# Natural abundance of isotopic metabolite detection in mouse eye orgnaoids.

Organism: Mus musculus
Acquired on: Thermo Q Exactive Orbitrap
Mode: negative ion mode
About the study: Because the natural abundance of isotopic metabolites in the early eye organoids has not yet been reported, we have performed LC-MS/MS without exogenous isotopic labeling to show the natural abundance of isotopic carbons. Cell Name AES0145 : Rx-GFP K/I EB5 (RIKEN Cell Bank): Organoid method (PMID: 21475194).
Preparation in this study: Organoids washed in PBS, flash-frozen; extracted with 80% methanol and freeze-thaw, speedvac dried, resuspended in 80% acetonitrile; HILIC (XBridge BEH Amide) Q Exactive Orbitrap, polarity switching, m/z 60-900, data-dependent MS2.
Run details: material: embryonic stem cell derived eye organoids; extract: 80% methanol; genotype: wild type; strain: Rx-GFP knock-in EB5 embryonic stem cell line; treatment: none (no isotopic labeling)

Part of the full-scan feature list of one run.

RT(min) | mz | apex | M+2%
9.96 | 67.7872 | 9.8e4 | -
9.99 | 118.0553 | 6.5e5 | -
9.99 | 130.0508 | 4.5e5 | -
9.99 | 312.0677 | 4.0e5 | -
9.99 | 380.0341 | 3.6e5 | -
9.99 | 118.0863 | 2.3e5 | -
9.99 | 776.0860 | 2.3e5 | -
9.99 | 258.0124 | 1.3e5 | -
9.99 | 118.0592 | 1.3e5 | -
10.01 | 118.0849 | 3.6e5 | -
10.01 | 200.1291 | 3.6e5 | -
10.01 | 130.0826 | 2.6e5 | -
10.01 | 305.1643 | 1.3e5 | -
10.01 | 177.0129 | 1.0e5 | -
10.01 | 148.9797 | 8.0e4 | -
10.04 | 278.0255 | 2.5e5 | -
10.04 | 360.0276 | 1.3e5 | -
10.07 | 544.0393 | 4.7e5 | -
10.07 | 379.0711 | 4.3e5 | -
10.07 | 625.0830 | 3.4e5 | -
10.07 | 297.0681 | 3.2e5 | -
10.07 | 707.0871 | 2.9e5 | -
10.07 | 468.0458 | 1.8e5 | -
10.07 | 591.0252 | 1.4e5 | -
10.07 | 871.0955 | 1.4e5 | -
10.09 | 543.0765 | 4.7e5 | -
10.09 | 461.0738 | 4.4e5 | -
10.09 | 142.0224 | 3.2e5 | -
10.09 | 304.9996 | 1.4e5 | -
10.09 | 120.0666 | 8.0e4 | -
10.12 | 281.1075 | 5.7e5 | -
10.12 | 789.0912 | 2.8e5 | -
10.12 | 845.5545 | 1.5e5 | -
10.12 | 538.0184 | 1.4e5 | -
10.12 | 633.0924 | 1.3e5 | -
10.12 | 387.2307 | 9.4e4 | -
10.15 | 768.0268 | 1.8e5 | -
10.15 | 797.5472 | 1.7e5 | -
10.15 | 387.0818 | 1.6e5 | -
10.15 | 732.0203 | 1.5e5 | -
10.15 | 727.0220 | 1.4e5 | -
10.15 | 809.0272 | 1.3e5 | -
10.15 | 298.0312 | 1.2e5 | -
10.15 | 129.9306 | 7.8e4 | -
10.15 | 294.1756 | 7.4e4 | -
10.17 | 140.8397 | 6.5e5 | -
10.17 | 838.0504 | 3.5e5 | -
10.17 | 469.0839 | 1.6e5 | -
10.17 | 551.0877 | 1.5e5 | -
10.17 | 144.0244 | 1.4e5 | -
10.17 | 281.1637 | 8.5e4 | -
10.17 | 456.0168 | 7.5e4 | -
10.20 | 500.0425 | 1.2e5 | -
10.20 | 107.0457 | 1.1e5 | -
10.20 | 305.5840 | 1.0e5 | -
10.20 | 386.8178 | 8.2e4 | -
10.20 | 141.0486 | 8.0e4 | -
10.23 | 574.0549 | 9.6e5 | -
10.23 | 656.0597 | 6.1e5 | -
10.23 | 812.0578 | 5.5e5 | -
10.23 | 738.0636 | 4.6e5 | -
10.23 | 306.0760 | 4.3e5 | -
10.23 | 140.9977 | 3.5e5 | -
10.23 | 100.0413 | 1.7e5 | -
10.23 | 894.0617 | 1.6e5 | -
10.23 | 276.0525 | 1.5e5 | -
10.23 | 469.0021 | 1.4e5 | -
10.23 | 404.0423 | 1.4e5 | -
10.23 | 804.5514 | 1.2e5 | -
10.23 | 281.2486 | 9.7e4 | -
10.23 | 140.9865 | 8.9e4 | -
10.23 | 343.0560 | 8.9e4 | -
10.23 | 101.0614 | 7.1e4 | -
10.23 | 203.1496 | 7.0e4 | -
10.25 | 820.0685 | 3.7e5 | -
10.25 | 447.0346 | 1.7e5 | -
10.25 | 507.0614 | 1.4e5 | -
10.25 | 135.0677 | 1.3e5 | -
10.25 | 140.6665 | 1.3e5 | -
10.25 | 222.9312 | 1.2e5 | -
10.25 | 487.0031 | 1.2e5 | -
10.25 | 775.5327 | 1.1e5 | -
10.25 | 140.9270 | 1.0e5 | -
10.25 | 425.0583 | 1.0e5 | -
10.25 | 836.0188 | 9.3e4 | -
10.25 | 386.8234 | 8.3e4 | -
10.25 | 172.0977 | 8.3e4 | -
10.25 | 308.0311 | 7.1e4 | -
10.28 | 387.0057 | 1.8e5 | -
10.28 | 140.9942 | 1.3e5 | -
10.28 | 589.0658 | 1.3e5 | -
10.28 | 88.9373 | 1.1e5 | -
10.28 | 223.0351 | 1.0e5 | -
10.31 | 305.0409 | 3.1e5 | -
10.31 | 582.0180 | 2.2e5 | -
10.31 | 417.0487 | 1.8e5 | -
10.31 | 116.0758 | 1.6e5 | -
10.31 | 404.9983 | 1.3e5 | -
10.31 | 365.0322 | 1.3e5 | -
10.31 | 256.2361 | 1.1e5 | -
10.34 | 286.1016 | 3.3e5 | -
10.34 | 319.0022 | 2.2e5 | -
10.34 | 746.0264 | 1.7e5 | -
10.34 | 758.0290 | 1.5e5 | -
10.34 | 328.0585 | 1.4e5 | -
10.34 | 401.0055 | 1.3e5 | -
10.36 | 236.9990 | 1.0e6 | -
10.36 | 171.0384 | 6.3e5 | -
10.36 | 824.0574 | 5.7e5 | -
10.36 | 675.0622 | 4.1e5 | -
10.36 | 757.0664 | 4.0e5 | -
10.36 | 511.0501 | 3.9e5 | -
10.36 | 115.0036 | 2.7e5 | -
10.36 | 265.0414 | 2.2e5 | -
10.36 | 215.0171 | 1.9e5 | -
10.36 | 131.9833 | 1.7e5 | -
10.36 | 500.0134 | 1.7e5 | -
10.36 | 569.0082 | 1.5e5 | -
10.36 | 336.0078 | 1.4e5 | -
10.36 | 209.0542 | 1.3e5 | -
10.36 | 145.9986 | 1.0e5 | -
10.39 | 102.0566 | 8.9e5 | -
10.39 | 429.0482 | 3.3e5 | -
10.39 | 593.0546 | 2.9e5 | -
10.39 | 347.0447 | 2.8e5 | -
10.39 | 291.0630 | 2.7e5 | -
10.39 | 769.0662 | 2.5e5 | -
10.39 | 258.0593 | 2.5e5 | -
10.39 | 359.0447 | 2.2e5 | -
10.39 | 335.0447 | 2.0e5 | -
10.39 | 664.0222 | 1.8e5 | -
10.39 | 337.0625 | 1.8e5 | -
10.39 | 512.0137 | 1.6e5 | -
10.39 | 243.0596 | 1.5e5 | -
10.39 | 676.0243 | 1.5e5 | -
10.39 | 488.0854 | 1.3e5 | -
10.39 | 582.0890 | 1.1e5 | -
10.39 | 98.0256 | 9.4e4 | -
10.42 | 242.0754 | 4.8e5 | -
10.42 | 89.0473 | 3.4e5 | -
10.42 | 605.0549 | 3.0e5 | -
10.42 | 594.0181 | 2.5e5 | -
10.42 | 687.0611 | 2.3e5 | -
10.42 | 523.0506 | 2.2e5 | -
10.42 | 441.0481 | 2.0e5 | -
10.42 | 839.0707 | 1.9e5 | -
10.42 | 787.0755 | 1.8e5 | -
10.42 | 280.0413 | 1.6e5 | -
10.42 | 500.0847 | 1.6e5 | -
10.42 | 204.0043 | 1.5e5 | -
10.42 | 147.0429 | 1.5e5 | -
10.42 | 225.9864 | 1.4e5 | -
10.42 | 664.0922 | 1.4e5 | -
10.42 | 313.1125 | 1.2e5 | -
10.42 | 652.0931 | 1.2e5 | -
10.42 | 413.0533 | 1.1e5 | -
10.44 | 555.0781 | 9.1e5 | -
10.44 | 719.0873 | 4.1e5 | -
10.44 | 377.0557 | 4.0e5 | -
10.44 | 541.0604 | 3.4e5 | -
10.44 | 273.0703 | 3.2e5 | -
10.44 | 146.0397 | 2.9e5 | -
10.44 | 801.0918 | 2.9e5 | -
10.44 | 743.0555 | 2.8e5 | -
10.44 | 623.0671 | 2.7e5 | -
10.44 | 167.0439 | 2.4e5 | -
10.44 | 611.0679 | 2.3e5 | -
10.44 | 257.0753 | 2.2e5 | -
10.44 | 266.0045 | 1.8e5 | -
10.44 | 146.0587 | 1.7e5 | -
10.44 | 104.0319 | 1.6e5 | -
10.44 | 430.0111 | 1.5e5 | -
10.44 | 336.0788 | 1.3e5 | -
10.44 | 173.0316 | 1.2e5 | -
10.44 | 249.0467 | 1.1e5 | -
10.44 | 406.0819 | 1.1e5 | -
10.44 | 851.0718 | 8.9e4 | -
10.47 | 637.0827 | 6.4e5 | -
10.47 | 365.0549 | 3.4e5 | -
10.47 | 705.0720 | 2.7e5 | -
10.47 | 109.0406 | 2.0e5 | -
10.47 | 283.0522 | 1.9e5 | -
10.47 | 116.0757 | 1.6e5 | -
10.47 | 186.3052 | 1.4e5 | -
10.47 | 570.0888 | 1.2e5 | -
10.47 | 198.1500 | 1.1e5 | -
10.50 | 61.0204 | 3.9e5 | -
10.50 | 447.0583 | 3.1e5 | -
10.50 | 354.0893 | 2.5e5 | -
10.50 | 130.0507 | 1.9e5 | -
10.50 | 150.0560 | 8.4e4 | -
10.52 | 295.0523 | 5.5e5 | -
10.52 | 459.0582 | 3.8e5 | -
10.52 | 682.1067 | 2.2e5 | -
10.52 | 88.9360 | 2.0e5 | -
10.52 | 298.0519 | 1.9e5 | -
10.52 | 600.0990 | 1.8e5 | -
10.52 | 173.0180 | 1.6e5 | -
10.52 | 203.1497 | 1.2e5 | -
10.52 | 331.0500 | 1.2e5 | -
